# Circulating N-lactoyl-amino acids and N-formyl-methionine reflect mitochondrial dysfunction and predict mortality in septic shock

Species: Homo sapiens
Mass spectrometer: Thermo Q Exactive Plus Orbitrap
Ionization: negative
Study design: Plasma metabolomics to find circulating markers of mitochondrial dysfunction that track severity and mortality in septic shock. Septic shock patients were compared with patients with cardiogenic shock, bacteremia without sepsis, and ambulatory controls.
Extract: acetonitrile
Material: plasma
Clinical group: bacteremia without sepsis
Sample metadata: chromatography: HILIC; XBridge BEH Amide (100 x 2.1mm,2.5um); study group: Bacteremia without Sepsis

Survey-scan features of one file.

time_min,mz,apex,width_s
2.36,106.044,1.2e5,17
2.36,106.041,8.4e4,48
2.36,550.310,8.0e4,22
2.36,194.050,5.3e4,17
2.36,152.011,5.1e4,18
2.36,538.334,4.8e4,20
2.36,245.114,3.5e4,8
2.38,130.066,1.0e6,11
2.38,180.012,8.9e5,19
2.38,129.019,4.0e5,14
2.38,277.053,9.7e4,10
2.38,181.054,8.9e4,11
2.38,480.310,7.9e4,22
2.38,348.177,6.0e4,32
2.38,552.329,5.9e4,31
2.38,311.051,5.8e4,20
2.38,197.082,4.5e4,13
2.38,367.140,4.3e4,19
2.38,238.987,4.2e4,10
2.38,302.074,3.9e4,7
2.38,160.040,3.7e4,11
2.40,116.928,3.6e5,12
2.40,478.294,1.0e5,22
2.40,551.323,9.5e4,30
2.40,164.989,4.8e4,18
2.40,197.808,4.1e4,7
2.40,84.029,3.7e4,24
2.40,87.020,3.6e4,17
2.40,267.108,3.6e4,6
2.40,321.207,3.5e4,10
2.42,309.055,9.4e5,22
2.42,205.070,2.2e5,25
2.42,241.075,9.1e4,10
2.42,181.020,8.6e4,16
2.42,127.001,8.4e4,38
2.42,110.036,8.1e4,12
2.42,120.057,5.0e4,48
2.42,123.056,4.5e4,48
2.42,782.309,3.9e4,7
2.44,119.035,4.4e5,47
2.44,265.065,1.7e5,22
2.44,181.016,9.0e4,14
2.44,265.075,8.1e4,96
2.44,255.822,6.7e4,10
2.44,257.819,6.4e4,8
2.44,322.202,6.1e4,11
2.44,783.318,3.4e4,8
2.46,528.233,4.4e4,12
2.48,139.007,7.9e5,4
2.48,134.895,4.5e5,18
2.48,96.970,2.5e5,5
2.48,136.892,1.5e5,18
2.48,194.906,1.4e5,11
2.48,263.044,6.9e4,7
2.48,135.895,6.6e4,16
2.50,512.770,5.4e5,7
2.50,631.279,4.1e5,14
2.50,437.149,2.9e5,22
2.50,273.044,2.3e5,11
2.50,600.228,2.1e5,18
2.50,920.556,2.0e5,8
2.50,961.582,1.9e5,7
2.50,141.019,1.7e5,12
2.50,122.976,1.7e5,40
2.50,169.123,1.5e5,25
2.50,476.278,1.4e5,20
2.50,198.992,1.2e5,14
2.50,528.263,8.5e4,13
2.50,293.033,7.9e4,7
2.50,556.232,7.7e4,6
2.50,584.800,7.0e4,5
2.50,249.063,6.1e4,11
2.52,107.050,7.5e5,10
2.52,657.331,4.7e5,10
2.52,550.224,3.6e5,10
2.52,230.013,2.1e5,13
2.52,225.077,1.8e5,12
2.52,275.627,1.8e5,12
2.52,305.593,1.7e5,7
2.52,261.631,1.6e5,6
2.52,297.622,1.6e5,6
2.52,348.504,1.4e5,6
2.52,452.278,1.2e5,11
2.52,145.014,1.2e5,14
2.52,222.023,1.1e5,16
2.52,194.046,9.1e4,34
2.52,337.039,7.9e4,16
2.52,317.124,7.7e4,11
2.52,240.034,7.1e4,5
2.52,128.069,6.8e4,5
2.52,168.066,6.2e4,7
2.52,362.982,6.2e4,34
2.54,469.226,7.3e5,11
2.54,145.051,6.4e5,11
2.54,287.612,6.0e5,10
2.54,175.097,4.8e5,8
2.54,90.018,4.7e5,6
2.54,256.144,3.0e5,7
2.54,296.632,3.0e5,16
2.54,453.180,2.4e5,17
